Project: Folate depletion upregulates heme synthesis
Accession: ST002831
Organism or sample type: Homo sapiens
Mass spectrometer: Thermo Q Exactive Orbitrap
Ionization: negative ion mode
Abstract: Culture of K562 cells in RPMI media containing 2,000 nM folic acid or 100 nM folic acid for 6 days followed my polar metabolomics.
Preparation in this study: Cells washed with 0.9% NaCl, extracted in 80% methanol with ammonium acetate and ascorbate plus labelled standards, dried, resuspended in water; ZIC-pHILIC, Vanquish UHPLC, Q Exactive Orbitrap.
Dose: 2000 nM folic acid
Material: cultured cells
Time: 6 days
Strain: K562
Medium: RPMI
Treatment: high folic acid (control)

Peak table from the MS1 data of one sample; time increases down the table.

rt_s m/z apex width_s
193 288.036 1.0e5 11
193 205.160 1.0e5 9
195 196.061 5.6e5 15
195 100.016 5.4e5 15
195 186.957 5.1e5 9
195 109.041 5.0e5 15
195 124.040 2.8e5 22
195 238.072 2.5e5 6
195 354.047 2.3e5 9
195 163.025 1.7e5 11
195 272.077 1.6e5 16
195 296.041 1.5e5 24
195 227.031 1.4e5 17
195 111.012 1.4e5 9
195 223.072 1.3e5 12
195 225.051 1.3e5 13
195 271.009 1.2e5 11
195 250.035 1.2e5 15
195 314.088 1.1e5 13
195 251.067 1.0e5 9
195 264.072 9.5e4 6
195 555.083 8.8e4 15
195 223.025 8.7e4 9
195 291.072 8.2e4 17
195 335.026 8.1e4 11
195 241.046 8.0e4 11
196 257.030 4.1e5 24
196 282.062 2.0e5 19
196 393.085 9.7e4 9
197 221.067 7.9e5 16
197 168.030 7.1e5 39
197 103.040 7.0e5 13
197 305.051 6.9e5 17
197 196.025 6.8e5 13
197 99.045 6.8e5 15
197 127.004 6.2e5 19
197 113.024 5.3e5 17
197 277.056 5.0e5 13
197 197.020 3.9e5 22
197 158.046 3.2e5 30
197 235.121 2.4e5 8
197 191.056 2.1e5 19
197 188.056 1.8e5 67
197 259.057 1.8e5 6
197 114.936 1.8e5 22
197 234.062 1.7e5 7
197 130.931 1.7e5 11
197 269.078 1.5e5 33
197 359.043 1.4e5 11
197 83.014 1.4e5 13
197 239.140 1.2e5 6
197 400.089 1.1e5 10
197 377.036 9.6e4 11
197 231.031 9.2e4 6
197 342.095 8.8e4 6
197 116.035 8.7e4 24
197 331.078 8.6e4 6
197 297.081 8.0e4 6
197 337.078 8.0e4 19
199 233.030 6.2e5 24
199 186.017 6.1e5 19
199 187.092 5.0e5 9
199 87.045 2.7e5 30
199 115.040 2.6e5 17
199 187.054 2.5e5 11
199 267.051 2.3e5 14
199 204.981 2.2e5 11
199 187.008 2.2e5 9
199 296.077 2.1e5 17
199 186.994 1.8e5 15
199 226.044 1.4e5 6
199 167.035 1.4e5 15
199 415.052 1.2e5 18
199 165.041 1.2e5 26
199 283.046 1.1e5 11
199 368.063 9.5e4 24
199 763.565 8.8e4 11
199 116.959 8.2e4 11
201 129.056 6.0e5 15
201 163.014 5.9e5 15
201 227.056 4.7e5 14
201 261.025 3.7e5 17
201 300.072 3.2e5 30
201 321.063 2.2e5 9
201 138.020 1.9e5 17
201 324.073 1.9e5 27
201 293.070 1.7e5 20
201 248.973 1.4e5 30
201 372.057 1.3e5 20
201 239.019 1.2e5 12
201 183.030 1.2e5 34
201 318.055 1.0e5 17
201 119.035 9.8e4 9
201 343.067 9.4e4 19
201 247.035 8.7e4 6
201 339.036 8.7e4 13
201 382.078 8.7e4 9
201 263.041 7.9e4 6
202 321.083 1.5e5 14
202 229.054 8.4e4 9
